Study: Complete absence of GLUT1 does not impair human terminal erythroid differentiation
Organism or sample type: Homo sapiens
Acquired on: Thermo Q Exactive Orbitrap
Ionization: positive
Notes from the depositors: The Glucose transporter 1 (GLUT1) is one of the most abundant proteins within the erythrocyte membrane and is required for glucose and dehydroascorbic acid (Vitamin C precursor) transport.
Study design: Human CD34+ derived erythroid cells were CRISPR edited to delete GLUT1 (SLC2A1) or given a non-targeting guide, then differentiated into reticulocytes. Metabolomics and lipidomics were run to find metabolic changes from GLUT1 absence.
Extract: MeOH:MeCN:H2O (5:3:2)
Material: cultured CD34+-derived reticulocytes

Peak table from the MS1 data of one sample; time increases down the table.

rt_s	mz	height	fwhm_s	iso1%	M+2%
236	314.849	1.2e5	12	-	-
236	505.749	1.0e5	8	-	-
236	273.891	9.4e4	2	-	-
236	271.894	6.6e4	6	-	-
236	300.920	1.8e5	7	-	-
236	70.943	1.5e5	11	-	-
236	230.890	1.1e5	7	-	-
236	236.834	1.1e5	8	-	-
236	320.792	8.9e4	8	-	-
236	462.726	7.9e4	5	-	-
236	82.000	7.7e4	5	-	-
236	392.792	7.5e4	5	-	-
236	201.865	7.4e4	8	-	-
236	319.793	7.1e4	7	-	-
236	196.993	6.8e4	10	-	-
236	87.505	6.6e4	10	-	-
236	250.858	5.2e4	2	-	-
236	83.499	4.9e4	3	-	-
236	140.068	4.4e4	3	-	-
236	121.957	4.4e4	2	-	-
237	310.855	8.9e4	11	-	-
237	153.011	7.1e4	10	-	-
237	454.693	6.5e4	4	-	-
237	70.959	6.0e4	2	-	-
237	213.946	5.5e4	3	-	-
237	179.991	4.4e4	7	-	-
237	354.768	1.6e5	10	-	-
237	300.897	1.1e5	17	-	-
237	262.877	8.8e4	8	-	-
237	193.433	7.4e4	5	-	-
237	172.862	6.0e4	8	-	-
237	433.819	5.7e4	5	-	-
237	105.954	1.7e5	13	-	-
237	218.867	9.3e4	6	-	-
237	364.797	8.6e4	8	-	-
237	132.978	5.7e4	12	-	-
238	99.011	2.5e5	16	-	-
238	156.994	9.4e4	11	-	-
238	201.991	7.9e4	10	-	-
238	582.657	7.2e4	7	-	-
238	302.915	4.3e4	4	-	-
238	138.959	1.5e5	12	-	-
238	68.496	1.4e5	16	-	-
238	261.894	7.9e4	7	-	-
238	356.767	7.7e4	9	-	-
238	84.995	7.6e4	7	-	-
238	90.904	7.5e4	15	-	-
238	278.862	6.3e4	7	-	-
238	135.926	6.2e4	9	-	-
238	157.006	6.1e4	6	-	-
238	267.831	4.6e4	2	-	-
238	187.985	4.1e4	3	-	-
238	305.899	2.3e5	8	-	-
238	95.974	2.2e5	12	-	-
238	464.722	2.1e5	8	-	-
238	127.961	1.8e5	5	-	-
238	295.870	1.6e5	9	-	-
238	166.486	1.4e5	5	-	-
238	275.864	1.4e5	10	-	-
238	145.973	1.2e5	5	-	-
238	105.520	1.1e5	13	-	-
238	184.989	1.1e5	8	-	-
238	183.982	9.8e4	10	-	-
238	327.918	9.4e4	7	-	-
238	714.642	9.4e4	6	-	-
238	395.795	9.0e4	9	-	-
238	243.395	8.8e4	5	-	-
238	184.428	7.8e4	5	-	-
238	127.975	7.4e4	14	-	-
238	245.855	7.3e4	14	-	-
238	163.965	7.0e4	8	-	-
238	263.908	6.6e4	3	-	-
238	74.938	6.1e4	8	-	-
238	255.939	5.7e4	11	-	-
238	153.979	5.3e4	12	-	-
238	109.516	4.9e4	2	-	-
238	160.969	4.8e4	14	-	-
238	245.865	4.8e4	4	-	-
239	115.980	2.0e5	12	-	-
239	129.934	2.0e5	14	-	-
239	148.474	1.8e5	8	-	-
239	247.943	1.7e5	12	-	-
239	152.477	1.6e5	14	-	-
239	142.956	1.4e5	12	-	-
239	336.802	1.3e5	8	-	-
239	155.967	9.1e4	23	-	-
239	181.993	8.1e4	8	-	-
239	357.823	7.4e4	8	-	-
239	147.952	7.1e4	11	-	-
239	175.492	6.5e4	4	-	-
239	226.897	6.4e4	8	-	-
239	108.525	5.9e4	2	-	-
239	94.966	5.7e4	5	-	-
239	110.954	1.4e5	16	-	-
239	68.490	1.3e5	4	-	-
239	779.519	1.1e5	1	-	-
239	290.887	9.6e4	9	-	-
239	306.894	8.7e4	8	-	-
239	779.608	8.1e4	4	-	-
239	263.889	5.3e4	2	-	-
